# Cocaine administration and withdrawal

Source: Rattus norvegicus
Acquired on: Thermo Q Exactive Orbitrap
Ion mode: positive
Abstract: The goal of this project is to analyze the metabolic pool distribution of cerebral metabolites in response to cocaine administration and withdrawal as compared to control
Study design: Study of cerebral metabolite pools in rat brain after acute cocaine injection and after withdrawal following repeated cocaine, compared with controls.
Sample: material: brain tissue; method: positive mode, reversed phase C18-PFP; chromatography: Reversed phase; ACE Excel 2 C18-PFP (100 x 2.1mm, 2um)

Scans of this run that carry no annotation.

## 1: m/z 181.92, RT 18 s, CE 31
105.15,21
133.14,454
134.12,999
135.14,419
136.11,62
138.16,106
139.21,27
140.15,21
153.02,45
154.11,112
162.03,39
163.28,143
164.05,225
165.13,44

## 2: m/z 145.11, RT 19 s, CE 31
85.13,999
86.10,57
99.14,42
103.18,43
127.04,506

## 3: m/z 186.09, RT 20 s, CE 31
77.07,66
95.08,95
100.18,24
104.14,97
110.16,360
111.18,55
119.99,115
123.12,115
125.12,36
126.16,35
138.12,24
139.07,92
140.09,69
141.09,26
142.34,22
143.03,152
144.15,23
149.15,31
150.17,33
151.07,87
157.07,108
158.07,40
167.09,485
168.25,341
169.06,443
169.99,999

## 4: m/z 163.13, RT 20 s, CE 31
89.06,269
100.97,72
105.14,51
107.05,999
116.35,41
117.11,201
118.11,55
119.02,65
121.09,30
127.11,32
131.00,52
131.96,157
133.90,132
135.08,65
136.00,27
144.11,79
145.07,193
146.07,184
147.06,54

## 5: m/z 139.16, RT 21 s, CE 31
81.14,42
83.12,76
93.10,36
95.13,73
111.20,23
121.09,999

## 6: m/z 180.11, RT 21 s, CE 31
105.10,26
119.20,25
121.23,20
123.25,32
132.31,60
133.14,469
134.17,599
135.19,175
137.17,28
138.15,165
145.05,46
151.01,94
152.19,170
153.05,22
161.09,95
162.02,403
163.07,999
164.12,36
165.21,22

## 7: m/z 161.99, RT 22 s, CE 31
73.09,49
86.49,36
87.21,151
91.10,36
97.12,37
101.14,42
104.98,128
113.28,80
115.05,120
116.18,138
117.06,183
118.14,96
119.03,341
120.09,47
121.18,52
125.08,110
129.20,73
130.11,69
131.21,76
132.07,240
133.17,200
134.12,179
135.19,86
143.11,513
144.03,999
145.08,436
146.07,133
162.10,37

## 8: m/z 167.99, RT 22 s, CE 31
81.11,43
95.27,23
96.11,37
97.14,70
98.16,22
105.09,102
107.14,123
108.96,73
111.04,45
112.09,34
117.04,24
121.08,476
122.10,227
123.04,185
124.15,65
125.17,131
126.14,94
132.09,25
133.02,22
135.03,32
136.01,51
138.07,35
139.11,363
140.18,327
141.20,42
149.05,630
150.01,999
151.08,519

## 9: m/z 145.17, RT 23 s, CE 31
85.12,999
86.21,60
99.12,41
103.17,50
127.06,512

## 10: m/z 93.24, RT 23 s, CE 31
57.04,109
75.15,999

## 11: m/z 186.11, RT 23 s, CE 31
77.15,69
95.14,87
97.11,30
104.11,97
110.09,419
111.17,44
120.00,132
123.09,116
125.02,34
126.19,54
138.17,41
139.13,92
140.23,81
141.19,39
142.93,191
144.04,39
146.06,21
149.08,46
151.14,91
153.09,44
157.08,146
158.16,62
167.07,597
168.08,315
169.06,695
170.01,999

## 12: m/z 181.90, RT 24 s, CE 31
105.06,20
121.11,21
123.14,26
133.15,503
134.16,999
135.12,460
136.12,63
138.16,110
139.14,34
153.22,31
154.13,98
162.01,34
163.09,138
164.07,264
165.14,38

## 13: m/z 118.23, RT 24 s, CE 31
58.26,57
59.18,40
72.19,999
73.10,38
75.03,82
76.16,43
86.12,35
87.12,23
89.41,21
90.17,97
91.21,60
99.19,54
100.09,345
101.05,171
101.98,24
118.13,118

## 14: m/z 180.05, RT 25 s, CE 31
105.13,38
132.15,67
133.14,432
134.14,432
135.15,95
137.08,28
138.26,112
145.07,50
146.89,42
148.06,21
150.94,129
152.12,234
161.18,138
162.09,470
163.06,999
164.12,33
165.15,27

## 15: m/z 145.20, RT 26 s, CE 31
85.13,999
86.12,60
99.17,43
103.20,54
127.06,519

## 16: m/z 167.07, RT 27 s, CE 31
81.16,41
95.04,48
105.09,112
107.12,111
109.27,70
110.27,37
111.26,43
120.09,569
121.08,999
122.10,49
123.19,156
124.09,82
125.28,148
126.16,32
130.04,58
131.31,45
134.15,35
135.10,63
136.13,35
137.18,34
138.08,241
139.12,408
140.21,65
148.02,170
149.08,992
150.04,125
151.22,37
158.94,44

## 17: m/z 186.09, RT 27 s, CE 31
75.25,21
77.11,63
95.03,114
100.11,23
104.04,99
110.08,449
111.11,44
120.09,129
123.10,84
125.17,23
126.08,55
138.35,54
139.14,126
140.15,68
141.19,34
142.91,181
144.10,30
149.15,56
150.20,27
151.04,89
153.08,22
157.14,152
158.21,35
167.10,564
168.26,340
169.12,519
170.11,999

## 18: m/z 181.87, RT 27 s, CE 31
123.13,21
133.14,464
134.17,999
135.12,415
136.22,51
138.15,111
139.14,24
153.13,40
154.14,99
161.15,24
162.19,35
163.22,128
164.03,303
165.02,33

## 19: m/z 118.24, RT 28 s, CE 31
58.14,41
59.12,52
72.12,999
73.21,38
75.03,70
76.15,51
86.18,34
87.18,46
90.14,131
91.06,33
99.10,62
100.09,383
101.12,195
118.11,86

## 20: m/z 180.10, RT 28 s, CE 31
105.12,39
123.01,38
132.27,72
133.15,580
134.14,715
135.13,181
137.17,32
138.25,205
145.08,36
147.09,23
151.00,101
152.07,226
153.13,27
160.99,138
162.08,450
163.08,999
164.20,37
165.18,25
180.10,21

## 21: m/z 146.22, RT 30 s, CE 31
58.12,30
72.15,526
75.14,238
85.12,133
86.18,31
112.16,129
127.07,62
128.24,36
129.14,999
136.74,61

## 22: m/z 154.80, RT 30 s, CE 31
71.21,27
81.20,29
83.08,22
84.21,21
93.24,98
94.19,20
95.16,102
96.21,38
97.24,39
98.22,20
99.19,42
108.14,151
109.15,436
110.21,163
111.24,59
112.15,50
113.13,67
119.22,34
122.10,27
123.06,21
126.20,115
127.16,125
136.04,999
137.09,802
138.11,67
145.54,242

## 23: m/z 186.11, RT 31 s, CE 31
77.16,70
95.12,93
104.21,93
110.14,410
111.15,62
120.06,117
122.61,28
123.26,89
125.15,30
126.15,44
131.00,186
138.07,37
139.13,133
140.14,73
141.04,46
142.30,37
143.02,155
144.04,27
149.11,52
151.18,65
153.07,34
157.02,149
158.17,61
159.13,27
167.11,586
168.20,320
169.11,521
170.09,999

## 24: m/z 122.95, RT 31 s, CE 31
57.22,155
63.21,21
67.18,164
77.16,28
78.09,26
79.19,257
81.16,999
94.09,95
95.17,598
100.14,39
103.91,96
105.01,924
106.01,25
111.98,31
113.32,117
114.83,59

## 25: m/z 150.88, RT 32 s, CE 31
107.08,75
109.19,69
123.18,58
132.92,999

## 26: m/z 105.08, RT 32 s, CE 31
87.16,999

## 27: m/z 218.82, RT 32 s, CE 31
200.87,999
218.95,41

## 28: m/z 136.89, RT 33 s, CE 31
81.21,74
90.88,73
93.01,64
95.23,80
99.85,36
107.24,39
108.13,164
109.11,67
109.94,21
117.01,42
117.98,999
119.04,232
121.14,23
128.16,62
137.03,30

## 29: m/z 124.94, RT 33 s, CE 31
58.36,23
81.15,25
84.25,26
85.13,63
92.48,23
97.20,128
98.21,99
103.20,31
106.26,24
115.19,999
116.09,24

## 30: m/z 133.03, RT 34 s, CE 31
101.06,33
115.15,999
116.17,42
